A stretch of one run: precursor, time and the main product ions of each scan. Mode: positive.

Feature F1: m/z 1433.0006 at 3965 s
544.6835	36
601.8643	42
731.2991	27
850.6511	27
859.5023	42
871.6589	100
873.3229	41
879.2919	31
938.2877	55
957.9034	70
1067.2084	48
1073.0789	31
1148.4949	30
1161.0935	32
1268.3497	28
1355.7480	61
1373.3352	39
1375.3142	74
1388.9263	44
1401.6696	42
1416.0066	37
1421.6650	41

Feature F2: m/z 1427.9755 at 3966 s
430.2584	17
577.9515	13
606.7708	22
633.6807	28
800.3979	27
827.8069	27
832.4839	36
849.7772	13
851.6025	96
852.5631	47
867.7124	15
878.7925	16
1025.9493	21
1059.2086	39
1177.2192	15
1263.3431	13
1269.6001	32
1308.8202	16
1365.8503	14
1371.0096	100
1372.2317	23
1393.4983	20

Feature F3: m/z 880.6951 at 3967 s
183.9716	100
185.0289	18
186.1465	6
394.2817	4
446.4473	3
492.5233	4
639.3367	4
695.7559	4
697.7651	6
738.8005	4
739.8855	17
792.8105	3
795.8387	7
820.7909	3
821.6682	51
822.4764	6
837.0465	10
837.6903	15
838.8339	9
862.4049	13
863.0546	12
863.8374	3

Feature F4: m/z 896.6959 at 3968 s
184.0349	93
207.9380	43
415.4090	24
441.6916	21
492.5550	93
507.3292	26
591.6012	38
594.3512	34
601.7764	28
645.8379	32
662.6492	23
663.5332	25
709.2014	26
730.2328	23
792.7427	22
798.6456	26
836.6299	46
837.7416	100
853.7576	44
860.2561	33
878.8962	27
879.5769	35

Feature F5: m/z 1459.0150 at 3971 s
504.4451	36
535.3961	37
629.3254	42
803.4076	48
840.7793	37
852.3231	56
858.4598	63
865.4659	68
866.7214	47
871.6146	100
884.7125	81
886.7321	41
895.5721	53
1131.0684	52
1143.7235	46
1211.0663	34
1307.8344	50
1313.5800	41
1385.0869	38
1416.8693	38
1419.6731	63
1441.4918	87

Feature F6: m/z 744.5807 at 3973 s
183.9785	100
184.7753	3
367.4368	1
378.4150	2
392.2931	1
406.3471	1
462.3344	1
474.3915	2
480.4398	2
504.4322	7
603.5889	65
604.4716	1
683.7612	1
684.6482	5
685.5105	3
725.7853	3
726.6591	6
727.6196	4

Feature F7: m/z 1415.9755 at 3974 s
514.1761	46
707.7687	55
712.5917	71
811.5326	56
824.8525	54
827.8861	49
839.6338	76
867.5607	100
874.7653	59
963.2958	49
1048.1372	63
1073.9630	60
1144.2147	45
1274.1226	67
1357.2134	54
1360.9548	45
1371.0956	61
1373.0123	49
1380.9059	50
1382.9844	74
1386.5396	72
1398.2838	92

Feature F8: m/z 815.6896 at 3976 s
184.0981	100
185.0080	16
254.0091	2
279.2252	2
436.3799	3
496.2832	4
546.5509	4
560.4562	4
565.2902	4
568.9572	2
579.7262	6
645.7677	4
657.6189	2
670.5312	2
675.7046	8
704.5530	6
757.6000	8
758.8478	3
784.4103	2
798.3191	5
798.9515	5
799.7421	7

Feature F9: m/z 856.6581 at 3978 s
184.0630	100
185.0278	19
186.1089	6
503.4486	5
518.8726	4
560.7136	2
599.7263	4
627.3683	3
715.7201	78
718.9371	2
758.7272	3
760.5198	3
769.6580	8
796.4524	6
797.5573	19
812.6951	5
813.9027	4
815.1110	2
826.1481	4
838.2537	12
838.8555	29
839.6332	5

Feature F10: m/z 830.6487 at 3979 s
95.0840	1
124.9979	2
184.0704	100
185.0740	17
186.0747	5
265.2485	1
689.6331	15

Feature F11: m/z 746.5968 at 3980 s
184.0080	100
185.0076	14
311.3763	1
364.0418	1
476.7161	1
483.6510	1
495.1480	1
509.4620	1
523.4650	1
545.9675	1
577.6109	2
606.5895	2
624.4686	2
663.5681	1
689.2782	2
690.6462	1
701.8168	1
704.6471	3
728.6348	1
729.6299	3

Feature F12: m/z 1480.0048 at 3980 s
123.1157	6
179.8841	5
184.0700	23
202.2476	5
256.9562	8
274.9650	100
275.9698	13
276.9680	13
290.9377	21
385.7707	6
521.7956	5
601.5090	17
602.5140	23
603.5202	35
604.5200	16
689.5748	5
782.3933	5
908.5441	5
1191.3046	9
1242.2181	6
1262.4073	7
1268.5845	13

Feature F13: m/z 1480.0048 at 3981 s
600.6445	4
601.5278	16
602.5704	24
603.6390	36
604.6204	14
605.6041	8
627.6991	4
851.5277	3
858.5719	4
859.5951	8
861.5676	4
874.6509	5
875.5712	34
876.6113	71
877.5481	100
878.5594	63
879.4988	40
880.4979	4
891.6115	17
893.6693	4
903.8014	5
1462.1656	8

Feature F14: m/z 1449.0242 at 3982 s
575.6796	35
601.7845	33
845.6572	79
846.6232	47
847.5229	55
848.6302	70
849.6499	46
853.5803	34
854.5439	54
855.6196	41
856.6287	48
871.7368	71
872.6154	61
873.6660	100
874.6055	68
875.6221	29
876.6545	52
881.6079	55
882.6194	86
899.4895	72
900.6809	62
1431.2065	31

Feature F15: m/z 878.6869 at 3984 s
184.0357	100
592.6392	4
600.5491	1
604.6038	3
695.7324	4
737.7819	8
818.9148	7
819.7133	16
822.6635	1
835.6838	11
836.7742	1
860.6598	2

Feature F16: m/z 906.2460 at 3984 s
124.9983	3
149.0427	17
167.0530	4
184.0706	100
185.0742	11
207.0293	2
221.0811	22
225.0394	15
239.0914	10
266.9945	2
281.0472	13
285.0057	10
299.0574	16
341.0130	18
344.9716	3
355.0650	37
359.0232	27
400.9790	4
415.0302	7
418.9893	3
429.0824	11
474.9957	2

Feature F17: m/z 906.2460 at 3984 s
184.0647	16
185.0711	4
221.0923	3
264.9999	1
267.0265	7
269.1085	2
281.0742	10
325.0387	3
340.9744	25
355.0404	48
429.0960	100
503.1879	7
619.6755	6
620.5844	2
651.2488	3
764.6914	2
824.7223	2
846.7252	4
847.8210	5
864.0845	2
887.9635	4
888.9626	10

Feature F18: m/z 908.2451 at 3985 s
149.0425	80
184.0705	66
221.0809	87
222.0805	20
225.0393	52
239.0911	36
281.0468	38
285.0055	34
299.0566	52
300.0569	18
301.0553	19
341.0126	50
342.0125	19
343.0110	23
355.0649	100
356.0656	41
357.0627	51
359.0231	82
360.0238	32
361.0209	40
429.0816	21
431.0798	26

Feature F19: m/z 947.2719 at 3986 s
342.4033	20
493.2726	18
592.6960	18
631.8400	17
673.2743	21
695.3495	23
759.4357	20
763.6920	23
792.8290	21
833.0903	17
858.9468	43
871.7737	20
884.9399	21
886.7413	49
887.7749	89
903.8083	28
909.2861	35
911.8652	16
917.5157	21
928.7019	100
929.7300	78
940.9423	24

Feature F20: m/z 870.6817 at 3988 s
183.9913	100
478.2892	1
606.5428	4
614.5984	1
718.7137	1
811.8004	3
827.5270	3
829.5494	1
830.1836	1
842.2407	3
851.8857	2
852.7659	2
853.7240	1

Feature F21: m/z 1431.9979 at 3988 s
604.7029	45
684.6489	15
743.3138	18
786.3940	30
811.6982	17
812.5839	16
828.1691	21
836.4640	22
852.5984	25
881.3575	32
933.0779	25
1126.8860	21
1171.9866	25
1174.1780	24
1191.1559	22
1233.7151	30
1264.6454	22
1335.2372	22
1347.5548	21
1388.9629	17
1413.5585	16
1414.5874	100

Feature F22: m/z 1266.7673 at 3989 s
337.1501	14
576.3876	15
578.1237	13
584.6912	11
642.4722	13
661.4963	15
711.5935	18
827.7673	11
881.0930	14
895.0186	14
939.1310	17
980.8993	12
1124.8717	14
1135.1139	13
1208.3860	38
1211.5514	19
1216.3428	12
1220.3782	15
1224.8829	18
1249.8030	100
1250.6283	29
1255.3850	20

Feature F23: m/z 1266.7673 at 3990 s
388.1277	15
425.4446	20
574.0333	14
688.9612	11
850.1509	17
879.1830	34
928.9080	35
1021.1404	21
1027.1417	10
1078.9724	25
1105.2305	11
1135.3920	14
1150.8706	11
1164.6559	13
1166.7386	25
1172.7543	28
1207.1250	26
1210.8090	54
1233.8303	32
1235.0510	15
1248.8424	100
1250.1656	15

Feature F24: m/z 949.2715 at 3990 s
264.2421	77
305.0353	16
306.0490	18
311.3186	21
490.5534	21
492.4820	14
502.5526	44
520.6591	17
571.5338	15
591.6812	16
643.9692	27
693.3770	21
700.8561	16
866.7776	27
888.8302	20
889.7130	55
890.9196	47
905.2800	16
922.2914	23
923.8645	17
931.0494	100
931.9896	88

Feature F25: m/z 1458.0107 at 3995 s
577.5264	55
603.7268	28
629.5267	31
695.6058	27
810.5355	25
850.2118	53
851.5758	56
852.5823	86
853.7980	64
854.5201	30
878.5935	32
879.6399	61
881.5161	33
893.0555	30
1019.3915	41
1024.9536	29
1339.7424	46
1383.2085	39
1385.1028	66
1396.3683	29
1422.5687	45
1439.3566	100

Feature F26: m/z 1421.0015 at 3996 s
433.1685	17
514.2554	28
550.8422	37
586.1960	15
660.7654	13
717.5312	43
796.5305	20
838.5919	37
1041.3618	18
1149.2990	13
1160.3240	27
1190.4045	17
1215.9894	15
1350.1589	30
1356.7936	26
1360.9275	19
1377.2074	40
1382.5461	18
1385.0109	31
1390.0645	15
1394.4778	100
1403.2321	32

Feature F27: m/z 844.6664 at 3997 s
184.0291	100
478.9528	6
493.1224	5
518.5685	6
523.3315	3
546.3029	2
547.4774	4
578.4048	3
593.3906	16
611.4058	7
630.4882	2
647.2278	4
659.7310	4
702.0577	2
720.8186	3
768.4746	3
782.7351	4
784.8594	3
785.6398	4
808.9410	4
820.9882	3
826.8690	13

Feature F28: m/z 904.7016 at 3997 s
183.9984	100
520.7946	22
565.0150	13
591.3591	8
592.6332	28
619.6145	11
620.6058	14
621.3110	11
647.4872	13
721.7599	9
756.7478	9
763.8738	12
816.5870	7
845.2118	31
845.9056	11
861.8560	7
873.4790	10
877.7799	10
879.1086	12
886.0726	15
886.7988	22
895.0073	15

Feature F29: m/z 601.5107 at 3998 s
93.0687	27
95.0843	100
97.0999	33
107.0841	26
109.0997	66
111.1153	13
119.0839	10
121.0994	46
123.1151	36
133.0992	16
135.1148	44
137.1305	17
147.1147	12
149.1302	24
151.1458	10
161.1301	12
163.1458	14
175.1454	12
247.2383	11
263.2330	21
265.2486	24
601.5099	77

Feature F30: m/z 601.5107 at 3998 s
149.0378	14
151.1466	8
161.1988	10
163.1330	18
175.1271	12
177.1552	7
193.1169	7
223.2148	9
237.1811	7
245.2595	9
247.2434	20
263.2173	71
264.2531	11
265.2691	100
319.3088	71
320.0673	19
321.3355	45
339.3296	11
357.3502	7
509.5616	10
527.5522	45
545.6966	14

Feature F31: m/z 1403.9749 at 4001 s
402.4694	15
518.4553	41
723.5112	31
775.7157	36
825.4639	23
879.0620	30
893.8676	42
912.0071	27
944.9374	26
1106.8542	60
1120.2367	23
1143.7814	25
1157.0741	21
1243.0867	27
1272.3147	77
1325.9843	17
1344.3057	36
1346.1274	18
1347.9673	86
1358.1515	24
1385.3187	100
1386.1367	42

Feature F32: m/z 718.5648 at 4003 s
184.0194	100
184.8948	1
308.3486	1
452.5446	2
478.4450	3
577.6068	13
579.4260	3
593.3796	5
683.6565	1
700.7976	20
701.6826	6

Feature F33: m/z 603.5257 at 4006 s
93.0687	20
95.0843	100
96.0876	17
97.0999	56
107.0841	20
109.0998	66
110.1031	13
111.1153	31
121.0995	67
122.1028	14
123.1152	28
135.1149	68
136.1183	15
137.1305	11
149.1303	34
163.1457	16
165.1614	12
247.2385	26
248.2415	14
265.2488	60
266.2522	33
603.5247	55

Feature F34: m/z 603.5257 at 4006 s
135.1095	7
149.1860	6
151.1560	7
153.1641	10
163.1776	12
177.1155	6
187.2338	4
205.1363	7
238.1061	4
247.2413	30
265.1850	100
266.2798	61
267.3310	6
304.3716	4
321.2887	26
322.3993	20
529.5394	12
530.5696	32
545.6197	4
548.9655	4
585.5582	5
586.6724	8

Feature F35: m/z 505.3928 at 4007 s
95.0846	23
97.0997	17
108.0428	100
109.0993	27
111.1155	16
121.0940	12
123.1147	17
127.1169	11
128.9003	13
158.1559	12
263.2515	13
270.8379	14
275.1077	13
338.1430	16
351.1504	11
425.1681	15
453.4717	12
483.4097	14

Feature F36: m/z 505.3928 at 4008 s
239.0754	9
253.1468	31
275.1702	9
281.1531	37
297.2568	13
353.3132	9
371.2145	16
388.4013	11
391.2751	22
402.4010	14
416.3621	9
417.2403	19
447.4873	7
461.5457	33
463.1888	17
469.3062	19
478.2379	9
487.4240	100
488.3636	27
495.2816	19

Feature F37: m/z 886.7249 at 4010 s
184.0370	100
185.1229	13
433.3451	15
446.4770	13
504.4368	35
630.6414	18
635.5151	16
644.3752	21
662.8349	14
745.6880	21
763.8872	30
825.9468	21
826.8915	31
827.6354	49
828.6880	26
829.6422	18
843.7278	90
845.5894	17
863.8727	16
868.2164	39
869.0015	70
869.6376	15

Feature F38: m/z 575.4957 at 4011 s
93.0687	21
95.0844	85
97.1000	46
107.0841	22
109.0998	51
111.0790	6
111.1154	25
121.0995	68
123.1152	33
135.1149	72
137.1306	20
149.1303	31
151.1460	9
153.1252	8
163.1458	13
165.1614	6
177.1612	7
219.2074	15
237.2179	31
247.2384	13
265.2489	29
575.4944	100

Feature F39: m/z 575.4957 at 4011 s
121.0543	5
123.1120	11
135.1046	14
177.0983	9
219.2523	22
237.2057	63
247.2940	26
265.1960	100
266.2180	6
293.1510	12
294.2868	8
321.2983	21
323.2657	7
339.3543	5
483.4839	5
501.5369	30
519.7198	7
529.1924	5
547.5621	4
556.5803	8
557.4419	18
558.5533	8

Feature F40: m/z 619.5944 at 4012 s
93.0687	4
95.0843	41
97.0999	100
107.0843	5
109.0997	30
111.1153	47
121.0995	9
123.1151	13
125.1306	10
135.1147	9
137.1305	7
149.1303	6
151.1463	4
163.1461	3
268.2937	2
298.8829	5
314.8965	3
316.8929	43
318.8915	3
354.9102	9
372.9189	3
379.3500	3

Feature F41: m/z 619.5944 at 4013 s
137.1696	7
151.1478	8
179.1901	9
225.2034	12
261.2253	7
263.3093	7
289.3299	7
297.2884	15
298.9518	8
321.3669	9
345.4004	54
349.2968	8
351.4024	8
363.4372	89
373.3989	19
391.4814	28
560.3653	7
583.6555	17
601.5993	28
602.4963	17
603.4900	7
619.5987	100

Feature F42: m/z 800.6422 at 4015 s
183.9767	100
506.5255	3
532.4539	9
547.1993	2
548.3835	5
560.4681	2
590.4822	3
598.7888	2
604.7226	3
614.4296	4
617.7761	4
636.9664	3
692.6484	3
713.7124	3
740.5952	4
741.5833	16
743.5345	2
757.5573	2
781.8662	3
782.8502	2
783.5604	3
798.5387	3

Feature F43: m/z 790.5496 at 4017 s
183.9886	100
185.0424	8
185.9955	13
341.4067	10
371.0518	3
392.3741	9
412.1793	3
449.3338	5
493.4112	4
506.0824	9
598.6127	6
605.6926	57
667.7659	8
692.7489	8
731.4399	14
732.6740	7
741.0631	5
747.5397	3
761.3806	5
772.0222	5
773.0488	18
773.8627	10

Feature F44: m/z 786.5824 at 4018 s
184.0264	100
316.1712	9
423.7002	11
489.0982	7
503.3349	6
504.1664	9
535.7990	7
588.8336	10
591.4447	4
619.2020	9
632.6212	5
641.5374	9
673.0632	10
687.0570	5
743.0181	6
744.6965	25
751.0061	5
758.3860	18
768.8983	32
769.5833	30
770.3601	13
781.5422	6

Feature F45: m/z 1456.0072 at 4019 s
575.6304	26
577.4617	61
578.7153	19
603.6138	17
604.5271	20
606.5667	25
850.6685	25
851.5225	51
852.5562	80
853.4930	17
854.7239	12
866.9406	14
875.9417	23
877.5336	33
878.5278	100
879.5847	98
880.5377	75
881.7513	59
1190.0509	21
1325.2263	21
1395.5216	15
1439.0627	12

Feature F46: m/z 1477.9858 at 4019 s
95.0844	7
97.1001	2
109.0998	4
111.1156	1
121.0995	3
123.1153	2
135.1148	4
137.1309	1
149.1305	2
176.9896	4
195.0000	2
247.2385	3
256.9549	11
263.2332	2
265.2486	8
274.9652	100
595.2326	2
601.5103	41
602.5117	2
603.5257	44
875.4700	2
877.4879	2

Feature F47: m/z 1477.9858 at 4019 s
601.5685	34
602.5605	4
603.5875	36
849.6880	1
857.4962	4
859.5358	5
875.5012	100
876.5109	14
877.5128	95
878.3798	4
901.6007	1

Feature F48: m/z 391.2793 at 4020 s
113.1303	67
124.0123	12
148.9511	100
166.9012	24
193.0991	12
213.1483	17
221.1260	15
223.1255	23
235.1968	11
261.1754	20
279.0750	91
294.3425	17
321.2729	20
329.2646	22
330.9330	34
349.1725	11
355.4100	10
359.2102	18
363.4054	18
364.2065	14
373.1759	73
374.3768	42

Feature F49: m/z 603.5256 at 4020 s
93.0687	10
95.0843	51
97.0999	27
107.0842	11
109.0998	35
111.0791	3
111.1154	15
113.0946	3
121.0995	37
123.1152	17
125.1308	3
135.1149	36
137.1306	7
149.1303	18
151.1459	7
153.1252	5
163.1458	8
165.1614	6
177.1612	3
247.2384	16
265.2489	41
603.5252	100

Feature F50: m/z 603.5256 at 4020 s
135.0749	4
137.1321	4
149.1103	5
151.0714	6
153.1246	3
163.1180	4
165.0670	4
177.2151	4
187.0599	2
223.0769	2
247.2400	17
264.2639	3
265.2285	100
266.2628	8
319.3640	2
321.3225	28
322.3413	2
337.3289	2
339.1403	2
529.6411	18
547.7095	5
585.7148	4

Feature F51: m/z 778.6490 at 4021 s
184.1352	29
184.9977	17
378.1145	3
465.5202	8
503.2678	3
520.9319	3
521.7948	5
540.6431	4
545.6089	5
552.6257	6
611.7439	5
637.7595	5
654.7478	100
655.7491	9
676.9822	4
719.6016	6
735.8918	4
744.4706	2
750.4777	9
760.7277	25
772.2455	2
778.6423	91

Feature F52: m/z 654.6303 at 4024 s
157.0677	17
203.1830	33
267.2053	15
318.0140	17
400.9996	13
423.4372	12
439.2375	17
468.3669	12
483.3592	36
499.4717	21
500.7728	13
509.3727	13
540.7037	20
545.7213	14
596.2155	23
597.4696	25
599.3538	71
623.1373	13
624.5112	12
637.5089	100
638.4055	26
641.3253	12

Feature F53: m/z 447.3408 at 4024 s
144.9290	3
146.9123	3
149.0211	100
244.9051	3
267.8041	3
321.8719	3
345.4241	3
430.3969	3

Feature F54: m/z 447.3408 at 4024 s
99.1322	6
134.1719	6
149.1092	6
151.1241	12
167.1811	5
195.1920	5
289.1440	100
307.3350	10
364.1445	6
365.3528	9
370.2984	5
374.8846	8
383.2058	10
388.0632	5
389.2172	9
392.2736	6
412.1953	5
420.1549	10
429.3424	61
430.3050	41
431.1881	9
433.6909	9

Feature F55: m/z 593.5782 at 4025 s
95.0843	97
97.0999	44
99.1157	9
109.0998	64
111.1154	15
123.1152	37
125.1315	6
137.1305	11
207.9631	8
239.2330	7
257.2451	8
297.2746	15
309.3216	12
310.3062	100
312.8817	8
314.8961	48
315.8979	28
327.3327	8
398.9886	23
399.9915	12
432.9486	24
593.5743	13

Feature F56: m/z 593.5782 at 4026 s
113.0655	12
127.0646	10
141.1202	20
155.1258	32
169.1669	27
183.1687	20
197.1467	38
211.2285	28
225.2080	29
239.2405	22
253.1117	10
257.2284	13
263.2445	15
281.2595	98
297.2558	47
309.2849	26
319.3632	67
337.3062	100
398.9449	17
533.1544	10
574.6484	22
575.6251	23

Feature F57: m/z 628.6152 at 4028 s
163.1585	3
165.1361	4
195.0217	3
201.0746	3
207.1257	3
265.2660	9
266.0304	3
270.1732	3
319.3276	3
345.3462	18
346.3760	3
361.2939	3
490.0852	3
529.3278	4
530.6353	8
543.0687	3
587.0861	4
610.6761	3
611.5311	9
612.8799	3
621.2609	12
628.6246	100

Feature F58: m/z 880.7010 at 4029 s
183.9731	100
185.0603	8
185.9854	1
497.5019	1
502.9546	2
551.3589	2
564.4536	2
592.5401	3
593.6507	1
594.6283	3
697.6166	2
739.8850	13
757.4741	2
819.1255	2
820.7458	9
821.6702	33
837.0531	3
837.6652	3
844.4829	1
861.8745	2
862.8643	8
863.8492	3

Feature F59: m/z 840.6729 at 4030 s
385.0864	9
421.8941	4
503.1070	5
572.4515	5
575.2622	6
585.4906	6
597.4257	4
619.6238	12
644.8275	8
653.7792	13
654.7549	4
656.7621	8
699.7705	6
780.6667	4
781.6833	100
799.0746	5
802.4612	7
804.9392	15
810.5486	6
821.8948	5
822.7113	6
831.3550	9

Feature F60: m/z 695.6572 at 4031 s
309.2465	6
311.2705	100
312.1605	8
327.2972	4
340.3221	6
378.8215	3
400.2787	4
428.4802	3
454.3629	3
584.1136	6
598.7952	5
621.4637	4
636.5226	11
637.7124	4
649.6001	4
650.6877	4
652.0790	4
661.2125	5
677.8533	25
678.6925	27
679.5760	34
695.6537	67

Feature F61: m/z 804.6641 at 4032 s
184.0328	100
185.0407	29
185.9875	9
621.6268	1
746.6483	1
786.8691	2
787.6840	1

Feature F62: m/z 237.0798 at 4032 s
116.9665	100
118.9820	1
134.9767	10
152.9870	3
195.0331	89
237.0799	3

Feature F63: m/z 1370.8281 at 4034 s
472.2557	26
715.7686	33
743.5535	28
825.4619	25
846.6976	31
916.2043	24
982.7455	25
1011.1802	33
1037.9852	27
1078.6335	35
1095.7841	28
1259.9556	44
1271.7592	34
1283.8422	25
1284.7936	71
1300.1499	32
1312.2972	77
1335.8156	46
1349.7522	28
1353.1041	100
1354.1252	83
1355.0885	33

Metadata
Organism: Homo sapiens
Acquired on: LTQ Orbitrap Velos
Material: cultured lung cells, lipid extract
Time: 0 h
Extract: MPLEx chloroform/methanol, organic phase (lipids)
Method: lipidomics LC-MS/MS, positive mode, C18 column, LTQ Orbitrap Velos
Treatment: mock infection
Strain: Calu-3
Data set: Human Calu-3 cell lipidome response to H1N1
